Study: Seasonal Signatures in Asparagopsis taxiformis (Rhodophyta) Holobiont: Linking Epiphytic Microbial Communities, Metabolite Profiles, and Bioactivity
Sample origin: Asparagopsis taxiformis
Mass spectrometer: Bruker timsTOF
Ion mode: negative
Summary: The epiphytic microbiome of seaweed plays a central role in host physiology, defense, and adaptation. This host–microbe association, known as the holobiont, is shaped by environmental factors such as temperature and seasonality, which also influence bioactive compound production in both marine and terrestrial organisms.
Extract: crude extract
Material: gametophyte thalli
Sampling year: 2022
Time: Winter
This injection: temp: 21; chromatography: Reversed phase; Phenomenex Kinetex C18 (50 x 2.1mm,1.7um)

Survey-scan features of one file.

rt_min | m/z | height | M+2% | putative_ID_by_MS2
0.48 | 282.9464 | 5.7e3 | - |
0.48 | 132.0303 | 5.6e3 | - |
0.48 | 536.8367 | 5.3e3 | - |
0.48 | 332.8040 | 5.1e3 | - |
0.48 | 266.7346 | 5.1e3 | - |
0.48 | 176.9353 | 5.0e3 | - |
0.51 | 172.8431 | 2.7e6 | 48 |
0.51 | 170.8451 | 1.3e6 | - |
0.51 | 218.8313 | 9.7e5 | 64 |
0.51 | 216.8331 | 6.9e5 | - |
0.51 | 214.8351 | 3.4e5 | - |
0.51 | 146.9492 | 1.8e5 | - |
0.51 | 262.8215 | 1.7e5 | - |
0.51 | 264.8195 | 1.7e5 | - |
0.51 | 128.8934 | 1.5e5 | - |
0.51 | 160.9647 | 7.2e4 | - |
0.51 | 224.8783 | 7.0e4 | - |
0.51 | 148.9463 | 5.9e4 | - |
0.51 | 154.9311 | 5.7e4 | - |
0.51 | 222.8805 | 5.6e4 | - |
0.51 | 318.7415 | 5.0e4 | - |
0.51 | 320.7396 | 5.0e4 | - |
0.51 | 304.8049 | 4.2e4 | - |
0.51 | 194.9260 | 4.1e4 | - |
0.51 | 156.9280 | 3.8e4 | - |
0.51 | 130.8906 | 3.7e4 | - |
0.51 | 190.8989 | 3.3e4 | - |
0.51 | 418.7809 | 2.9e4 | - |
0.51 | 196.9230 | 2.8e4 | - |
0.51 | 306.8026 | 2.8e4 | - |
0.51 | 420.7789 | 2.8e4 | - |
0.51 | 258.8372 | 2.7e4 | - |
0.51 | 162.9622 | 2.2e4 | - |
0.51 | 322.7373 | 2.1e4 | - |
0.51 | 302.8071 | 2.0e4 | - |
0.51 | 158.9493 | 2.0e4 | - |
0.51 | 240.8735 | 1.9e4 | - |
0.51 | 130.9542 | 1.8e4 | - |
0.51 | 274.7920 | 1.7e4 | - |
0.51 | 238.8759 | 1.7e4 | - |
0.51 | 198.8837 | 1.7e4 | - |
0.51 | 316.7434 | 1.5e4 | - |
0.51 | 174.8813 | 1.5e4 | - |
0.51 | 244.8305 | 1.5e4 | - |
0.51 | 394.9731 | 1.4e4 | - |
0.51 | 126.9361 | 1.4e4 | - |
0.51 | 346.7787 | 1.3e4 | - |
0.51 | 147.9807 | 1.3e4 | - |
0.51 | 344.7808 | 1.2e4 | - |
0.51 | 196.8862 | 1.1e4 | - |
0.51 | 298.8357 | 1.1e4 | - |
0.51 | 300.8332 | 1.1e4 | - |
0.51 | 200.8804 | 9.8e3 | - |
0.51 | 210.0080 | 9.5e3 | - |
0.51 | 276.8198 | 9.4e3 | - |
0.51 | 302.8321 | 9.3e3 | - |
0.51 | 346.7375 | 9.1e3 | - |
0.51 | 348.7346 | 8.9e3 | - |
0.51 | 274.8219 | 8.9e3 | - |
0.51 | 468.9372 | 8.9e3 | - |
0.51 | 302.7880 | 8.7e3 | - |
0.51 | 103.0038 | 8.2e3 | - |
0.51 | 442.6785 | 7.7e3 | - |
0.51 | 507.1941 | 6.8e3 | - |
0.51 | 178.8925 | 6.8e3 | - |
0.51 | 132.9507 | 6.4e3 | - |
0.51 | 158.9250 | 6.2e3 | - |
0.51 | 202.8984 | 6.2e3 | - |
0.51 | 204.9125 | 6.1e3 | - |
0.51 | 227.9135 | 6.0e3 | - |
0.51 | 308.8001 | 5.9e3 | - |
0.51 | 242.8714 | 5.9e3 | - |
0.51 | 176.8974 | 5.1e3 | - |
0.51 | 342.7828 | 4.9e3 | - |
0.54 | 266.8179 | 8.9e4 | - |
0.54 | 118.9542 | 4.9e4 | - |
0.54 | 192.8968 | 2.8e4 | - |
0.54 | 228.8332 | 2.3e4 | - |
0.54 | 310.8079 | 2.3e4 | - |
0.54 | 242.8333 | 2.0e4 | - |
0.54 | 120.9513 | 1.6e4 | - |
0.54 | 417.0876 | 1.6e4 | - |
0.54 | 356.9885 | 1.2e4 | - |
0.54 | 120.9105 | 1.2e4 | - |
0.54 | 118.9125 | 1.2e4 | - |
0.54 | 354.9909 | 1.1e4 | - |
0.54 | 356.9986 | 1.0e4 | - |
0.54 | 355.0001 | 9.5e3 | - |
0.54 | 240.8358 | 9.0e3 | - |
0.54 | 311.0405 | 7.5e3 | - |
0.54 | 499.0903 | 7.3e3 | - |
0.54 | 438.9908 | 6.5e3 | - |
0.54 | 208.9101 | 6.2e3 | - |
0.54 | 436.9925 | 5.7e3 | - |
0.54 | 134.0474 | 5.4e3 | - |
0.54 | 304.9317 | 5.2e3 | - |
0.57 | 286.7398 | 2.4e5 | - |
0.57 | 288.7379 | 1.2e5 | - |
0.57 | 332.7286 | 3.5e4 | - |
0.57 | 335.0844 | 3.5e4 | 18 |
0.57 | 334.7264 | 3.2e4 | - |
0.57 | 176.9813 | 2.3e4 | - |
0.57 | 220.9308 | 2.3e4 | 110 |
0.57 | 364.9410 | 8.2e3 | - |
0.57 | 238.9065 | 7.2e3 | - |
0.57 | 362.9427 | 6.1e3 | - |
0.57 | 156.8882 | 5.9e3 | - |
0.57 | 318.9938 | 5.8e3 | - |
0.57 | 311.0508 | 5.7e3 | - |
0.57 | 401.7844 | 5.6e3 | - |
0.57 | 134.9858 | 5.5e3 | - |
0.57 | 322.9305 | 5.2e3 | - |
0.57 | 312.8234 | 5.2e3 | - |
0.57 | 180.9181 | 5.0e3 | - |
0.60 | 201.0258 | 3.8e5 | 14 |
0.60 | 343.0380 | 3.5e4 | 32 |
0.60 | 187.0101 | 3.1e4 | 15 |
0.60 | 157.0359 | 1.8e4 | - |
0.60 | 356.8738 | 1.6e4 | 45 |
0.60 | 354.8765 | 1.4e4 | - |
0.60 | 143.0202 | 1.4e4 | - |
0.60 | 198.8403 | 1.4e4 | - |
0.60 | 400.8236 | 6.8e3 | - |
0.60 | 236.9088 | 5.9e3 | - |
0.60 | 192.9591 | 5.4e3 | - |
0.63 | 217.0035 | 1.0e5 | - |
0.63 | 228.8136 | 3.5e4 | - |
0.63 | 230.8115 | 3.4e4 | - |
0.63 | 159.0152 | 2.9e4 | 15 |
0.63 | 200.8382 | 2.3e4 | - |
0.63 | 359.0154 | 1.3e4 | - |
0.63 | 301.0273 | 9.5e3 | - |
0.63 | 329.0223 | 6.6e3 | - |
0.63 | 466.7670 | 5.3e3 | - |
0.66 | 380.7146 | 2.0e5 | - |
0.66 | 174.9927 | 1.4e4 | - |
0.66 | 202.8361 | 1.1e4 | - |
0.66 | 202.9879 | 9.5e3 | - |
0.74 | 126.9050 | 7.0e5 | - |
0.74 | 109.9333 | 6.9e3 | - |
0.79 | 168.9467 | 3.2e5 | 68 |
0.81 | 212.8962 | 3.5e4 | - |
0.84 | 214.8939 | 4.7e4 | 24 |
0.89 | 258.8438 | 1.4e4 | - |
0.90 | 438.6498 | 1.5e4 | - |
0.90 | 260.8418 | 6.6e3 | - |
0.92 | 256.8458 | 6.5e3 | - |
0.94 | 440.6451 | 6.8e3 | - |
0.97 | 436.6493 | 7.9e3 | - |
0.99 | 439.6475 | 8.2e3 | - |
1.33 | 226.8305 | 8.0e3 | - |
1.38 | 276.7996 | 1.0e5 | - |
1.46 | 158.9177 | 5.1e4 | - |
1.46 | 188.9055 | 1.3e4 | - |
1.48 | 122.9411 | 5.3e3 | - |
1.53 | 160.9148 | 4.8e4 | 37 |
2.03 | 444.6434 | 6.1e3 | - |
2.05 | 312.8233 | 7.3e3 | - |
2.12 | 380.7142 | 1.4e5 | - |
2.82 | 250.7538 | 1.2e4 | - |
2.88 | 252.7518 | 1.1e4 | - |
2.96 | 148.9462 | 6.4e3 | - |
3.17 | 328.7233 | 9.5e3 | - |
3.39 | 146.9492 | 1.8e4 | - |
3.60 | 326.7254 | 7.5e3 | - |
3.61 | 194.8759 | 1.2e4 | - |
3.61 | 192.8789 | 9.3e3 | - |
3.61 | 196.8730 | 6.2e3 | - |
3.82 | 182.8250 | 8.3e3 | - |
4.16 | 114.8955 | 1.0e4 | - |
4.18 | 238.8259 | 3.5e4 | - |
4.18 | 240.8233 | 2.3e4 | - |
4.18 | 236.8284 | 1.7e4 | - |
4.18 | 116.8933 | 1.3e4 | - |
4.20 | 242.8204 | 7.0e3 | - |
4.53 | 282.7758 | 2.9e4 | - |
4.53 | 280.7779 | 1.2e4 | - |
4.53 | 286.7707 | 1.0e4 | - |
4.55 | 284.7734 | 2.6e4 | - |
4.79 | 242.1763 | 6.6e3 | - |
4.84 | 112.9878 | 1.7e4 | - |
4.93 | 430.8283 | 1.0e4 | - |
5.05 | 238.8851 | 6.6e3 | - |
5.05 | 286.7402 | 5.6e3 | - |
5.05 | 181.1345 | 5.5e3 | - |
5.07 | 302.7891 | 2.1e4 | - |
5.07 | 304.7867 | 1.6e4 | - |
5.07 | 300.7911 | 9.6e3 | - |
5.09 | 380.7143 | 7.7e3 | - |
5.11 | 460.6343 | 7.0e3 | - |
5.11 | 458.6365 | 5.4e3 | - |
5.11 | 462.6324 | 5.4e3 | - |
5.16 | 346.7385 | 2.1e4 | - |
5.16 | 348.7367 | 2.0e4 | - |
5.16 | 344.7405 | 6.9e3 | - |
5.16 | 350.7345 | 5.9e3 | - |
5.18 | 414.7234 | 1.0e5 | 47 |
5.18 | 412.7256 | 8.9e4 | - |
5.18 | 410.7277 | 2.7e4 | - |
5.18 | 250.7538 | 2.3e4 | - |
5.18 | 252.7517 | 2.0e4 | - |
5.18 | 326.7255 | 1.6e4 | - |
5.18 | 248.7557 | 8.9e3 | - |
5.18 | 418.7188 | 8.6e3 | - |
5.18 | 158.9491 | 7.1e3 | - |
5.18 | 254.7497 | 7.0e3 | - |
5.21 | 328.7232 | 1.9e4 | - |
5.23 | 160.8431 | 2.2e4 | - |
5.23 | 158.8451 | 1.1e4 | - |
5.23 | 330.7209 | 9.3e3 | - |
5.25 | 404.6942 | 3.1e4 | - |
5.25 | 402.6967 | 2.1e4 | - |
5.25 | 406.6919 | 1.8e4 | - |
5.25 | 239.0778 | 1.6e4 | - |
5.25 | 162.8410 | 1.0e4 | - |
5.25 | 408.6893 | 6.2e3 | - |
5.25 | 400.6993 | 6.0e3 | - |
5.27 | 458.6731 | 4.7e4 | 62 |
5.27 | 456.6750 | 3.2e4 | - |
5.27 | 502.5784 | 1.4e4 | - |
5.27 | 504.5762 | 1.4e4 | - |
5.27 | 394.7244 | 1.3e4 | - |
5.27 | 500.5799 | 9.0e3 | - |
5.27 | 454.6768 | 8.1e3 | - |
5.27 | 462.6689 | 7.8e3 | - |
5.27 | 506.5740 | 7.0e3 | - |
5.27 | 127.0036 | 6.2e3 | - |
5.27 | 396.7226 | 6.1e3 | - |
5.27 | 392.7266 | 6.0e3 | - |
5.27 | 238.7536 | 5.8e3 | - |
5.27 | 324.7276 | 5.1e3 | - |
5.30 | 406.6332 | 6.5e3 | - |
5.30 | 240.7516 | 5.6e3 | - |
5.30 | 408.6311 | 5.1e3 | - |
5.35 | 448.6440 | 9.4e5 | 79 |
5.35 | 446.6461 | 5.3e5 | - |
5.35 | 452.6396 | 2.7e5 | 15 |
5.35 | 444.6482 | 1.3e5 | - |
5.35 | 368.7177 | 6.6e4 | 48 |
5.35 | 366.7200 | 5.5e4 | - |
5.35 | 364.7220 | 1.8e4 | - |
5.35 | 288.8095 | 1.2e4 | - |
5.35 | 290.8071 | 7.3e3 | - |
5.35 | 286.8116 | 7.2e3 | - |
5.35 | 372.7131 | 6.0e3 | - |
5.42 | 418.1998 | 5.2e4 | - |
5.44 | 506.6598 | 1.1e4 | - |
5.44 | 504.6615 | 1.1e4 | - |
5.47 | 157.1235 | 7.5e3 | - |
5.49 | 293.1761 | 9.0e4 | - | C17H25O4-
5.49 | 236.1055 | 3.3e4 | - |
5.49 | 221.1548 | 2.1e4 | - |
5.51 | 164.0719 | 8.0e3 | - |
5.53 | 492.5941 | 2.1e4 | - |
5.53 | 494.5924 | 2.0e4 | - |
5.53 | 490.5962 | 1.0e4 | - |
5.55 | 496.5900 | 9.2e3 | - |
5.57 | 642.5091 | 1.9e4 | - |
5.57 | 644.5064 | 1.4e4 | - |
5.57 | 640.5108 | 1.4e4 | - |
5.57 | 638.5130 | 6.1e3 | - |
5.57 | 646.5046 | 4.9e3 | - |
5.61 | 688.4965 | 8.4e3 | - |
5.61 | 690.4943 | 7.1e3 | - |
5.71 | 442.6420 | 5.1e3 | - |
5.75 | 540.5807 | 9.2e4 | 62 |
5.75 | 538.5827 | 6.3e4 | - |
5.75 | 536.5850 | 1.7e4 | - |
5.75 | 544.5769 | 1.6e4 | - |
5.81 | 545.7242 | 6.6e3 | - |
5.81 | 543.7265 | 4.9e3 | - |
5.83 | 188.9395 | 1.3e4 | - |
5.83 | 206.9501 | 5.2e3 | - |
5.84 | 370.6750 | 5.6e3 | - |
5.92 | 228.9320 | 7.0e3 | - |
5.96 | 294.9041 | 5.2e3 | - |
5.98 | 374.6707 | 5.5e3 | - |
6.02 | 530.5911 | 1.0e4 | - |
6.02 | 372.6728 | 8.1e3 | - |
6.02 | 528.5933 | 7.5e3 | - |
6.02 | 532.5884 | 6.7e3 | - |
6.05 | 524.5566 | 8.6e3 | - |
6.07 | 574.5412 | 3.6e5 | 81 |
6.07 | 572.5433 | 2.1e5 | - |
6.07 | 578.5367 | 1.1e5 | 14 |
6.07 | 366.7201 | 8.4e4 | 110 |
6.07 | 570.5453 | 4.9e4 | - |
6.07 | 370.7157 | 4.4e4 | - |
6.07 | 286.7400 | 2.9e4 | - |
6.07 | 364.7223 | 2.6e4 | - |
6.07 | 286.7940 | 2.3e4 | - |
6.07 | 414.7063 | 2.1e4 | - |
6.07 | 528.5529 | 2.0e4 | - |
6.07 | 526.5545 | 1.9e4 | - |
6.07 | 416.7039 | 1.6e4 | - |
6.07 | 284.7419 | 1.5e4 | - |
6.07 | 288.7918 | 1.5e4 | - |
6.07 | 288.7379 | 1.4e4 | - |
6.07 | 530.5505 | 1.1e4 | - |
6.07 | 372.7132 | 9.9e3 | - |
6.07 | 284.7962 | 9.6e3 | - |
6.07 | 412.7085 | 9.3e3 | - |
6.07 | 171.1391 | 4.9e3 | - |
6.15 | 412.6680 | 3.8e4 | - |
6.15 | 410.6699 | 2.7e4 | - |
6.15 | 414.6659 | 2.7e4 | - |
6.15 | 416.6641 | 7.1e3 | - |
6.15 | 408.6717 | 6.8e3 | - |
6.17 | 277.1812 | 6.4e3 | - |
6.20 | 274.7946 | 6.1e3 | - |
6.20 | 374.7114 | 6.0e3 | - |
6.22 | 572.5030 | 4.0e5 | 71 |
6.22 | 570.5051 | 3.1e5 | - |
6.22 | 318.7439 | 1.7e5 | 95 |
6.22 | 568.5070 | 1.2e5 | - |
6.22 | 576.4991 | 1.1e5 | 16 |
6.22 | 316.7460 | 5.7e4 | - |
6.22 | 322.7399 | 5.0e4 | - |
6.22 | 250.7538 | 2.8e4 | - |
6.22 | 252.7520 | 2.6e4 | - |
6.22 | 566.5090 | 2.2e4 | - |
6.22 | 240.8331 | 1.0e4 | - |
6.22 | 248.7559 | 8.2e3 | - |
6.22 | 254.7497 | 7.8e3 | - |
6.22 | 238.8353 | 5.9e3 | - |
6.22 | 242.8309 | 5.3e3 | - |
6.22 | 206.1552 | 4.9e3 | - |
6.25 | 618.4911 | 1.0e4 | - |
6.25 | 620.4890 | 1.0e4 | - |
6.25 | 616.4929 | 6.2e3 | - |
6.27 | 221.1548 | 1.2e4 | - |
6.29 | 235.1216 | 1.7e4 | - |
6.29 | 292.1923 | 5.7e3 | - |
6.29 | 153.1285 | 5.6e3 | - |
6.31 | 334.8966 | 5.0e3 | - |
6.34 | 122.9676 | 5.4e3 | - |
6.45 | 259.1918 | 5.6e3 | - |
6.50 | 277.1844 | 6.6e3 | - |
6.52 | 669.3168 | 7.2e3 | - |
6.61 | 124.9244 | 3.7e4 | - |
6.61 | 126.9223 | 3.3e4 | - |
6.61 | 138.9402 | 3.3e4 | - |
6.61 | 140.9380 | 2.9e4 | - |
6.61 | 432.6940 | 1.3e4 | - |
6.61 | 446.7099 | 1.2e4 | - |
6.61 | 386.6887 | 1.1e4 | - |
6.61 | 448.7080 | 9.1e3 | - |
6.61 | 384.6906 | 8.9e3 | - |
6.61 | 444.7122 | 8.4e3 | - |
6.61 | 388.6866 | 7.6e3 | - |
6.61 | 434.6920 | 7.1e3 | - |
6.61 | 430.6965 | 6.9e3 | - |
6.64 | 445.1872 | 2.3e4 | - |
6.66 | 297.1536 | 2.2e4 | - |
6.68 | 238.7539 | 3.9e4 | - |
6.68 | 265.1485 | 2.2e4 | - |
6.68 | 236.7560 | 1.3e4 | - |
6.68 | 242.7499 | 1.1e4 | - |
6.68 | 586.5192 | 8.4e3 | - |
6.71 | 240.7520 | 3.4e4 | - |
6.71 | 424.6681 | 9.6e3 | - |
6.71 | 584.5206 | 7.2e3 | - |
6.71 | 422.6694 | 6.2e3 | - |
6.71 | 588.5172 | 6.1e3 | - |
6.71 | 426.6663 | 5.7e3 | - |
6.71 | 344.7594 | 5.4e3 | - |
6.74 | 263.1330 | 5.2e3 | - |
6.76 | 291.2005 | 7.1e3 | - |
6.76 | 553.2698 | 4.9e3 | - |
6.80 | 269.1333 | 3.4e4 | - |
6.80 | 269.2128 | 7.6e3 | - |
6.88 | 563.2700 | 5.0e3 | - |
6.90 | 311.1690 | 6.8e4 | 5 |
6.90 | 270.1409 | 6.3e4 | - |
6.90 | 648.9700 | 1.2e4 | 55 |
6.90 | 646.9727 | 1.1e4 | - |
6.90 | 271.1407 | 8.1e3 | - |
6.90 | 541.2878 | 6.3e3 | - |
6.90 | 644.9748 | 5.4e3 | - |
6.90 | 351.1611 | 5.0e3 | - |
6.95 | 601.7871 | 1.7e4 | - |
6.95 | 603.7850 | 1.2e4 | - |
6.95 | 599.7887 | 1.2e4 | - |
6.95 | 309.1744 | 1.1e4 | - |
6.97 | 481.2577 | 3.2e4 | - | LPG 16:1, C22H43O9P [M-H]-
7.00 | 555.2850 | 2.9e5 | 8 |
7.00 | 577.2672 | 2.5e4 | - |
7.00 | 599.2487 | 1.1e4 | - |
7.00 | 639.2423 | 5.6e3 | - |
7.00 | 305.2157 | 5.4e3 | - |
7.00 | 750.9053 | 5.3e3 | - |
7.02 | 337.9836 | 1.7e4 | - |
7.02 | 338.9822 | 1.2e4 | - |
7.02 | 367.2495 | 8.9e3 | - |
7.02 | 336.9850 | 6.9e3 | - |
7.02 | 339.9805 | 6.1e3 | - |
7.05 | 199.1705 | 3.1e4 | - |
7.05 | 705.2929 | 8.5e3 | - |
7.05 | 344.8278 | 5.9e3 | - |
7.05 | 297.2439 | 5.7e3 | - |
